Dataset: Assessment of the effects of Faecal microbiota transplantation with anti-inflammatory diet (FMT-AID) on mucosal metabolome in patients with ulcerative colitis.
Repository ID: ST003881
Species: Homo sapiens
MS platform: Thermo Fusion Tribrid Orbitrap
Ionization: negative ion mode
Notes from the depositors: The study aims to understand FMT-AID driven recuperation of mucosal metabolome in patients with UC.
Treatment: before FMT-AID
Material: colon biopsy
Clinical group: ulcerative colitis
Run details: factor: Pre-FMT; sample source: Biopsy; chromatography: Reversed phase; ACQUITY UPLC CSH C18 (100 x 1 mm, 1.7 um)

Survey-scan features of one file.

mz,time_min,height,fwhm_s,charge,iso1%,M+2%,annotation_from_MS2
147.0298,0.85,1.6e6,16,1,5,-,C5H7O5-
129.0192,0.85,1.1e6,16,1,6,-,C5H5O4-
105.0192,0.85,9.2e5,7,-,-,-,C3H5O4-
181.0718,0.85,9.0e5,9,-,-,-,
523.0578,0.85,8.8e5,5,1,15,7,
132.0124,0.85,5.8e5,9,-,-,-,
223.0460,0.85,3.5e5,11,-,-,-,
229.9895,0.85,2.3e5,5,-,-,-,
274.1047,0.85,2.1e5,7,-,-,-,
344.0756,0.85,2.0e5,14,1,14,30,
149.0454,0.85,1.5e5,12,-,-,-,
202.9962,0.85,1.4e5,9,-,-,-,
353.0899,0.85,1.3e5,7,-,-,-,
96.9695,0.88,1.0e7,5,-,-,-,H2O4P-
191.0198,0.88,2.4e6,18,1,7,2,C6H7O7-
308.0989,0.88,2.4e6,16,1,11,2,
209.0303,0.88,1.5e6,16,1,6,2,C6H9O8-
307.0074,0.88,9.7e5,12,1,6,-,C6H12O12P-
142.9750,0.88,8.3e5,19,-,-,-,
333.0594,0.88,2.5e5,21,-,-,-,
291.0125,0.88,1.6e5,9,-,-,-,
401.0575,0.88,1.4e5,9,-,-,-,
273.0019,0.88,1.3e5,9,-,-,-,
289.0329,0.88,1.3e5,33,-,-,-,
419.0681,0.88,1.3e5,9,-,-,-,
194.9466,0.91,1.0e7,14,1,0,2,
292.9236,0.91,3.9e6,11,-,-,-,
176.9359,0.91,3.7e6,14,-,-,-,
134.8945,0.91,1.7e6,12,-,-,-,
78.9589,0.91,1.3e6,28,-,-,-,
406.0757,0.91,1.2e6,12,1,12,2,C11H21NO13P-
288.9969,0.91,8.8e5,11,1,7,-,C6H10O11P-
134.9432,0.91,8.4e5,16,-,-,-,
136.8916,0.91,5.1e5,12,-,-,-,
390.9005,0.91,3.5e5,11,-,-,-,
160.9410,0.91,3.0e5,21,-,-,-,
216.9285,0.91,2.6e5,11,-,-,-,
504.0528,0.91,2.3e5,11,1,13,-,
180.8999,0.91,2.1e5,11,-,-,-,
149.0091,0.91,2.0e5,23,-,-,-,
135.8947,0.91,1.9e5,12,-,-,-,
229.0120,0.91,1.7e5,31,-,-,-,
100.9335,0.91,1.6e5,12,-,-,-,
144.9234,0.91,1.4e5,16,-,-,-,
132.9463,0.93,2.4e6,11,-,-,-,
259.0226,0.93,1.4e6,31,1,6,2,
178.9516,0.93,1.2e6,23,-,-,-,
356.9995,0.93,8.8e5,12,1,6,2,C6H15O13P2-
196.8949,0.93,6.4e5,12,-,-,-,
259.0133,0.93,5.8e5,25,1,6,5,
96.9601,0.93,5.5e5,12,-,-,-,
276.9287,0.93,4.4e5,12,-,-,-,
314.9056,0.93,3.8e5,12,-,-,-,
412.8825,0.93,3.5e5,11,-,-,-,
194.9378,0.93,3.4e5,11,-,-,-,
116.9513,0.93,1.5e5,26,-,-,-,
454.9766,0.93,1.4e5,12,-,-,-,
209.0667,0.93,1.3e5,12,-,-,-,
96.9695,0.96,9.5e6,10,-,-,-,H2O4P-
80.9746,0.96,3.3e6,19,-,-,-,
351.0378,0.96,2.8e5,5,-,-,-,
245.0434,0.96,2.4e5,33,-,-,-,C6H14O8P-
257.8113,0.96,2.0e5,14,-,-,-,
259.8083,0.96,1.8e5,12,-,-,-,
115.9206,0.96,1.6e5,12,-,-,-,
273.0383,0.96,1.4e5,23,-,-,-,
297.0148,0.96,1.3e5,39,-,-,-,
275.0218,0.99,4.3e6,5,1,9,-,
230.9912,0.99,1.7e6,7,-,-,-,C4H8O9P-
252.9732,0.99,2.7e5,5,-,-,-,
133.0171,0.99,2.3e5,7,1,15,-,
763.1929,0.99,2.1e5,7,1,26,-,
175.0612,0.99,1.9e5,5,-,-,-,
238.9771,0.99,1.8e5,5,-,-,-,
393.0442,0.99,1.5e5,5,-,-,-,
133.0141,1.02,3.4e7,9,1,0,1,C4H5O5-
91.0035,1.02,2.9e6,16,-,-,-,
115.0035,1.02,2.2e6,9,1,5,-,
134.0174,1.02,1.5e6,10,-,-,-,
146.0458,1.02,9.8e5,7,1,5,18,
275.0887,1.02,3.6e5,5,-,-,-,
701.1921,1.02,3.1e5,9,1,30,22,
71.0137,1.02,2.5e5,10,-,-,-,
539.1388,1.02,1.3e5,7,-,-,-,
244.0229,1.02,1.3e5,5,-,-,-,
151.0261,1.05,4.6e6,7,1,5,-,
135.0310,1.05,4.3e6,7,-,-,-,
152.0352,1.05,3.2e6,7,-,-,-,C7H6NO3-
187.0419,1.05,2.1e6,5,1,6,-,
111.0199,1.05,1.6e6,7,1,4,-,
249.0032,1.05,7.7e5,7,-,-,-,C5H6N4O6P-
171.0078,1.05,6.9e5,5,-,-,-,
322.0447,1.05,6.6e5,7,-,-,-,
90.0276,1.05,6.1e5,25,-,-,-,
166.9986,1.05,5.8e5,14,-,-,-,C7H3O5-
187.0013,1.05,5.6e5,33,-,-,-,C3H8O7P-
186.0456,1.05,5.3e5,5,-,-,-,
153.0192,1.05,4.6e5,5,-,-,-,
183.0160,1.05,3.5e5,12,-,-,-,
128.0352,1.05,3.3e5,7,-,-,-,
420.0217,1.05,2.7e5,7,-,-,-,
122.0246,1.05,1.8e5,16,-,-,-,
233.0082,1.05,1.7e5,9,-,-,-,
89.0149,1.05,1.7e5,5,-,-,-,
350.1095,1.05,1.5e5,7,-,-,-,
107.0156,1.05,1.4e5,101,-,-,-,
116.0715,1.05,1.4e5,5,-,-,-,
169.0142,1.05,1.4e5,10,-,-,-,
116.0352,1.05,1.3e5,9,-,-,-,
279.0391,1.08,3.4e6,12,1,10,30,
243.0624,1.08,4.1e5,14,1,8,-,
115.0207,1.08,3.3e5,25,-,-,-,
325.0444,1.08,2.5e5,10,1,10,-,
110.9851,1.08,1.8e5,35,-,-,-,
300.0492,1.08,1.7e5,37,-,-,-,
161.0262,1.08,1.6e5,23,-,-,-,
385.0699,1.08,1.5e5,9,-,-,-,
377.0840,1.08,1.4e5,10,-,-,-,
341.0393,1.11,1.3e6,10,1,10,1,
82.9718,1.11,6.0e5,37,-,-,-,
289.0679,1.11,2.4e5,11,1,12,-,
241.8163,1.11,1.8e5,26,-,-,-,
243.8134,1.11,1.7e5,26,-,-,-,
89.0243,1.14,1.0e7,9,-,-,-,
96.9695,1.17,4.7e6,18,-,-,-,H2O4P-
197.0221,1.17,3.6e5,35,1,5,-,
152.9958,1.17,1.5e5,35,-,-,-,
89.0243,1.20,9.3e6,9,-,-,-,
91.0035,1.20,3.0e6,11,-,-,-,
153.8685,1.23,2.0e5,30,-,-,-,
199.0377,1.26,6.6e5,39,1,5,-,
89.0243,1.32,9.2e6,9,-,-,-,
89.0243,1.37,8.0e6,9,-,-,-,
133.0141,1.37,5.7e6,9,-,-,-,
96.9695,1.40,4.2e6,7,-,-,-,
80.9747,1.40,1.1e6,9,-,-,-,
154.9282,1.40,3.7e5,30,-,-,-,
96.9695,1.46,4.2e6,12,-,-,-,H2O4P-
89.0243,1.49,8.4e6,14,-,-,-,
213.8893,1.49,4.5e5,28,-,-,-,
215.8864,1.49,3.2e5,28,1,4,14,
146.9830,1.49,2.0e5,23,-,-,-,
174.0408,1.52,1.0e6,16,1,7,1,
322.0448,1.55,1.6e5,16,1,10,-,
116.9284,1.61,7.7e5,39,-,-,-,
346.0560,1.61,1.8e5,21,1,11,-,C10H13N5O7P-
91.0035,1.67,3.7e6,7,-,-,-,
80.9746,1.67,1.2e6,11,-,-,-,
197.8081,1.70,5.4e6,28,-,-,-,
195.8112,1.70,4.4e6,53,-,-,-,
199.8050,1.70,2.6e6,53,1,2,21,
193.8157,1.70,2.6e5,53,-,-,-,
183.0160,1.70,1.7e5,21,-,-,-,C5H3N4O4-
167.0210,1.73,1.1e6,12,1,5,-,
92.9279,1.73,1.8e5,21,-,-,-,
164.9273,1.76,1.5e5,28,-,-,-,
91.0035,1.82,3.9e6,11,-,-,-,
89.0243,1.82,2.6e6,12,-,-,-,
135.0312,1.82,2.3e6,7,1,5,-,C5H3N4O-
205.8397,1.82,4.9e5,27,1,3,96,
171.0079,1.82,2.5e5,11,1,5,33,C5H4ClN4O-
209.8339,1.82,1.5e5,25,-,-,-,
128.0352,1.85,3.1e6,11,-,-,-,
221.8518,1.85,2.6e5,12,1,26,98,
91.0035,1.88,3.9e6,5,-,-,-,
135.0311,1.88,2.5e6,18,1,5,-,C5H3N4O-
255.8223,1.88,3.3e5,14,-,-,-,
257.8193,1.88,3.3e5,25,-,-,-,
290.8740,1.88,2.2e5,9,-,-,-,
288.8770,1.88,2.2e5,9,-,-,-,
185.9939,1.88,2.1e5,12,1,5,33,
117.0192,1.91,7.8e5,7,-,-,-,
191.0197,1.91,2.6e5,27,1,7,-,Citric acid; C6H8O7 [M-H]-
128.0352,1.94,4.9e6,12,1,5,1,C5H6NO3-
279.0391,1.94,5.9e5,27,1,9,31,
160.0614,1.97,2.3e5,16,1,7,-,
196.0227,1.97,2.0e5,16,1,6,-,C6H7NNaO5-
323.0288,1.97,1.5e5,59,1,10,-,
117.0192,2.00,1.9e6,5,-,-,-,
116.9284,2.02,1.0e6,32,-,-,-,
166.9985,2.05,3.0e5,32,-,-,-,C7H3O5-
89.0243,2.08,2.7e6,14,-,-,-,
115.0036,2.08,1.5e6,9,-,-,-,
225.0170,2.11,1.6e5,16,1,7,5,
151.0260,2.14,3.8e6,21,-,-,-,
117.0192,2.17,2.7e6,7,1,4,1,
182.9911,2.17,2.1e5,27,-,-,-,
73.0293,2.17,1.6e5,21,-,-,-,
91.0035,2.20,4.3e6,9,-,-,-,
115.0035,2.20,2.0e6,11,1,5,1,
117.0191,2.23,2.8e6,18,1,4,1,
188.0564,2.23,3.2e5,14,1,8,-,N-acetyl-dl-glutamic acid; C7H11NO5 [M-H]-
71.0136,2.23,1.5e5,27,-,-,-,
91.0035,2.26,4.3e6,7,-,-,-,
219.0136,2.26,1.4e5,18,1,8,-,
151.0260,2.29,4.6e6,9,1,6,-,
159.0662,2.29,7.9e5,20,1,7,-,
205.0718,2.29,2.3e5,18,1,9,-,C8H13O6-
214.0218,2.29,1.4e5,18,-,-,-,C5H4N5O5-
166.9985,2.35,3.0e5,35,-,-,-,C7H3O5-
